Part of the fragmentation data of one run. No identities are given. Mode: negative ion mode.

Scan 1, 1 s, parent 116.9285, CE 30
65.921 34
69.031 100
96.961 42
102.014 39

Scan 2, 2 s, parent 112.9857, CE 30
50.319 33
68.940 100
68.944 63
74.770 32
77.526 30
78.152 34
80.484 29
97.441 47

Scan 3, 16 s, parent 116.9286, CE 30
52.438 49
64.205 41
69.032 100
90.936 38
97.441 57
103.842 50
112.415 38

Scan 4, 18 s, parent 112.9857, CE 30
56.876 82
61.623 100
70.607 93
73.489 79
75.743 91
87.609 84
93.002 89
97.733 82
106.501 81
107.248 86
110.988 84

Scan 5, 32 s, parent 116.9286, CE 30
56.261 100

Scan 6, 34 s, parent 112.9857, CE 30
55.427 36
68.014 33
68.943 100
73.314 35
84.657 32
97.441 65

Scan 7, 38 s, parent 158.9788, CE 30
86.994 2
102.989 45
103.989 3
130.984 100
131.985 7
158.979 4

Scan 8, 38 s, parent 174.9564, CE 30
61.988 3
118.966 22
146.961 100
174.956 9

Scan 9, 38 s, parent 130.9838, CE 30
60.893 45
69.478 100
74.202 44
84.257 49
92.551 47
97.440 65
106.073 53

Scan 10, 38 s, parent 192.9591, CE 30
61.988 100
164.964 75
165.964 6
192.959 15

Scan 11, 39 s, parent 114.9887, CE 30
50.039 12
53.147 12
59.412 12
67.860 100
79.721 13
85.823 11
97.436 30
97.442 42

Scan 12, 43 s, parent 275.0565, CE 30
78.959 4
80.102 3
96.960 100
97.959 10
98.956 21
138.966 3
145.099 32
154.063 7
155.066 19
173.972 8
188.926 11
190.926 3
192.019 8
243.030 7
245.044 5
247.062 6
275.056 51

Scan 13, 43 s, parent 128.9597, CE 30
70.608 90
124.078 100

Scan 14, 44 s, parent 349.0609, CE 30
96.960 10
112.986 100
145.098 17
154.062 3
176.044 4
180.973 12
213.086 13
265.049 2

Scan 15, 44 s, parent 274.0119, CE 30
67.931 3
96.960 100
145.098 4
154.062 22
274.012 10

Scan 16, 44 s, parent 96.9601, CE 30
79.957 4
96.960 100

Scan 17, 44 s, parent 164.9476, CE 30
96.960 100

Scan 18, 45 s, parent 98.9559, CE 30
81.953 4
98.956 100

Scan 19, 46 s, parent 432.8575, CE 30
92.928 100
94.925 45
96.960 46
102.957 5
108.902 13
110.900 6
112.986 10
124.008 17
132.030 11
145.062 11
211.971 6
225.087 5
240.794 8
242.791 17
243.019 5
313.065 13
357.030 42
374.981 5

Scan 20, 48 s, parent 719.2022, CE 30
341.109 2
377.086 100
378.089 6

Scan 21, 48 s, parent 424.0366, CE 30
78.919 3
80.917 100
424.037 8

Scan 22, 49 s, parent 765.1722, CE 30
78.919 8
80.917 100
423.034 37
424.036 2

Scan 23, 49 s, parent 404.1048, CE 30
61.988 100
404.105 3

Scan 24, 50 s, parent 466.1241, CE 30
57.976 30
110.976 4
116.959 4
124.007 100
231.100 9
290.121 4
339.422 3
393.808 3

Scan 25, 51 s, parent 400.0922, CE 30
57.976 100

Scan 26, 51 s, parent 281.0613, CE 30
57.976 100
74.007 6
116.018 4
116.959 45
120.012 3
128.036 3
142.023 4
150.042 22
151.985 5
159.030 4
160.033 4
162.024 6
176.007 3
201.105 2
237.090 2

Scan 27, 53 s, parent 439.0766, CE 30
96.960 100

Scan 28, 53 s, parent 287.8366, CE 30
57.976 15
165.917 7
229.861 100
230.862 2
287.837 3

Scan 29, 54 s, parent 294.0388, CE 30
57.976 100
116.959 70
176.007 15

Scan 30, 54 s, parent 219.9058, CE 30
57.976 100
59.014 5
74.025 4
80.916 2
113.023 2
131.046 16
138.941 67
141.020 3
146.046 3
175.074 6

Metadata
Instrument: Thermo Scientific Q Exactive Plus
Repository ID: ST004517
